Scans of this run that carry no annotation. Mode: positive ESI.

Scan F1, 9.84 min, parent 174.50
91.054 | 25%; 120.082 | 26%; 130.074 | 33%; 135.047 | 50%; 149.026 | 40%; 157.088 | 43%; 159.114 | 25%; 162.113 | 100%; 163.039 | 27%; 163.123 | 46%

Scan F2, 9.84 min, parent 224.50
73.064 | 62%; 149.022 | 100%; 159.065 | 36%; 165.053 | 38%; 177.052 | 26%; 205.161 | 68%; 207.160 | 38%; 217.109 | 25%; 220.182 | 29%; 222.111 | 29%

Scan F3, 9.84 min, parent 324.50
112.893 | 60%; 133.091 | 56%; 205.090 | 96%; 256.107 | 56%; 283.234 | 78%; 301.141 | 76%; 309.137 | 55%; 310.190 | 75%; 311.174 | 54%; 317.114 | 100%

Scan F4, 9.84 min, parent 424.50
112.897 | 45%; 149.023 | 67%; 207.034 | 47%; 221.090 | 48%; 295.105 | 71%; 341.029 | 52%; 351.164 | 48%; 385.152 | 45%; 409.196 | 100%; 411.202 | 47%

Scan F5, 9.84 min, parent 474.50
147.067 | 27%; 221.083 | 43%; 341.018 | 73%; 343.015 | 31%; 369.124 | 32%; 429.086 | 77%; 445.123 | 100%; 446.122 | 45%; 447.120 | 26%; 462.140 | 29%

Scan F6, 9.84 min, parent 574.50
389.222 | 28%; 551.241 | 33%; 559.304 | 37%; 560.318 | 33%; 563.198 | 100%; 564.197 | 29%; 565.206 | 65%; 567.276 | 70%; 569.295 | 59%; 571.268 | 33%

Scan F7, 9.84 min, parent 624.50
120.081 | 54%; 166.087 | 85%; 355.069 | 59%; 610.180 | 82%; 611.190 | 59%; 612.185 | 50%; 617.473 | 48%; 619.394 | 74%; 619.485 | 100%; 620.247 | 85%

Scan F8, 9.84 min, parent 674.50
429.086 | 12%; 651.402 | 13%; 655.343 | 14%; 657.345 | 100%; 658.346 | 43%; 659.353 | 15%; 663.419 | 43%; 664.418 | 17%; 671.330 | 28%; 672.345 | 12%

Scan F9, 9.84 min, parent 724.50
177.088 | 13%; 698.784 | 9%; 699.278 | 26%; 699.788 | 18%; 701.372 | 100%; 702.372 | 37%; 703.369 | 24%; 715.356 | 12%; 718.262 | 14%; 722.415 | 9%

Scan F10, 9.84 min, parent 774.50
752.311 | 32%; 757.385 | 42%; 758.222 | 100%; 759.222 | 57%; 759.368 | 32%; 760.209 | 55%; 760.378 | 37%; 761.382 | 47%; 763.262 | 29%; 764.424 | 53%

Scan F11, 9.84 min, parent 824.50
801.947 | 55%; 802.314 | 74%; 804.406 | 43%; 805.428 | 100%; 807.429 | 66%; 809.837 | 57%; 815.103 | 39%; 816.490 | 52%; 820.438 | 38%; 822.691 | 38%

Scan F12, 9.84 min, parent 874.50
804.333 | 46%; 855.223 | 58%; 856.886 | 47%; 857.389 | 52%; 858.323 | 63%; 859.377 | 52%; 860.345 | 65%; 862.021 | 100%; 863.187 | 59%; 865.454 | 52%

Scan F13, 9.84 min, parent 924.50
810.264 | 81%; 901.764 | 100%; 905.359 | 82%; 905.466 | 78%; 907.936 | 99%; 908.269 | 93%; 908.397 | 79%; 908.527 | 82%; 910.204 | 79%; 917.376 | 93%

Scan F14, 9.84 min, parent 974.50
951.474 | 55%; 956.370 | 52%; 962.444 | 54%; 964.455 | 65%; 967.449 | 73%; 968.482 | 100%; 968.997 | 61%; 969.496 | 60%; 972.357 | 46%; 972.401 | 51%

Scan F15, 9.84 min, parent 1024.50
1003.294 | 13%; 1005.857 | 11%; 1005.984 | 79%; 1006.485 | 100%; 1006.987 | 71%; 1007.498 | 26%; 1016.996 | 12%; 1018.492 | 14%; 1018.626 | 12%; 1019.894 | 12%

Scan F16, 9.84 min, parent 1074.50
684.258 | 17%; 741.260 | 17%; 888.340 | 48%; 1028.415 | 17%; 1050.889 | 16%; 1053.415 | 100%; 1054.419 | 79%; 1055.415 | 29%; 1056.275 | 16%; 1058.443 | 19%

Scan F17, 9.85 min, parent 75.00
53.001 | 12%; 53.039 | 7%; 55.054 | 7%; 59.050 | 100%; 60.080 | 6%; 61.026 | 5%; 61.040 | 10%; 65.037 | 7%; 69.043 | 17%; 70.063 | 5%

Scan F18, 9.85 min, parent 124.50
58.066 | 52%; 59.051 | 21%; 59.073 | 17%; 65.040 | 16%; 70.066 | 12%; 72.082 | 14%; 91.053 | 16%; 117.062 | 12%; 118.086 | 100%; 121.031 | 13%

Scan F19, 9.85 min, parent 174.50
70.064 | 42%; 107.076 | 31%; 130.072 | 29%; 133.064 | 31%; 135.046 | 44%; 149.025 | 68%; 157.093 | 31%; 162.113 | 100%; 163.124 | 26%; 172.104 | 26%

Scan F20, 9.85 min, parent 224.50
73.064 | 48%; 93.069 | 26%; 149.023 | 85%; 165.054 | 30%; 177.056 | 22%; 189.124 | 26%; 205.160 | 100%; 207.162 | 21%; 217.109 | 25%; 220.184 | 26%

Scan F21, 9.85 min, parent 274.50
57.069 | 5%; 149.023 | 100%; 150.025 | 13%; 201.046 | 6%; 205.085 | 10%; 251.196 | 4%; 269.137 | 5%; 270.280 | 5%

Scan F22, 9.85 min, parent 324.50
112.895 | 54%; 133.083 | 45%; 174.992 | 34%; 283.241 | 44%; 301.141 | 100%; 307.247 | 34%; 309.141 | 72%; 315.126 | 49%; 317.110 | 94%; 321.124 | 45%

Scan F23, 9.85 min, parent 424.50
112.896 | 88%; 207.033 | 97%; 221.082 | 100%; 281.050 | 55%; 295.110 | 90%; 341.019 | 68%; 404.030 | 53%; 407.193 | 59%; 411.230 | 60%; 416.261 | 51%

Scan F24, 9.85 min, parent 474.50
147.065 | 30%; 221.085 | 43%; 281.050 | 27%; 341.016 | 100%; 342.013 | 42%; 369.122 | 26%; 429.084 | 66%; 445.117 | 71%; 446.121 | 32%; 447.118 | 35%

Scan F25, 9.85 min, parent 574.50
551.240 | 47%; 553.266 | 55%; 559.332 | 80%; 560.316 | 54%; 562.361 | 44%; 563.199 | 79%; 565.203 | 53%; 565.262 | 60%; 567.275 | 83%; 569.296 | 100%

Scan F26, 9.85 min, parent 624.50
120.080 | 57%; 166.086 | 96%; 355.071 | 48%; 610.184 | 91%; 611.184 | 86%; 612.186 | 63%; 613.314 | 52%; 619.395 | 89%; 619.484 | 72%; 620.244 | 100%

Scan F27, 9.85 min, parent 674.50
341.016 | 11%; 655.344 | 20%; 657.343 | 100%; 658.345 | 36%; 659.337 | 10%; 663.411 | 63%; 664.409 | 29%; 669.317 | 10%; 671.323 | 25%; 672.324 | 14%

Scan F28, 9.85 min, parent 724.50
699.284 | 17%; 699.779 | 12%; 701.371 | 100%; 702.373 | 44%; 703.360 | 15%; 704.366 | 9%; 715.334 | 21%; 716.364 | 9%; 717.356 | 17%; 718.263 | 10%

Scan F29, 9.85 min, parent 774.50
754.481 | 59%; 758.218 | 100%; 758.539 | 64%; 759.217 | 68%; 759.374 | 95%; 760.229 | 75%; 760.452 | 62%; 761.398 | 90%; 762.368 | 67%; 768.270 | 65%

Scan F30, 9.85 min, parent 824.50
803.388 | 100%; 805.421 | 98%; 809.312 | 57%; 809.389 | 54%; 810.407 | 61%; 810.883 | 61%; 815.244 | 65%; 817.382 | 48%; 821.432 | 66%; 822.525 | 64%

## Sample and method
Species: Homo sapiens
MS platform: TripleTOF 5600+
Material: serum
Clinical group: NASH without carcinoma
Method: SWATH positive mode
Study: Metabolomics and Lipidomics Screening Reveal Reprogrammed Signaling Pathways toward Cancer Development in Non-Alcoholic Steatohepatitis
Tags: NASH, HCC, Cancer, Metabolomics
Repository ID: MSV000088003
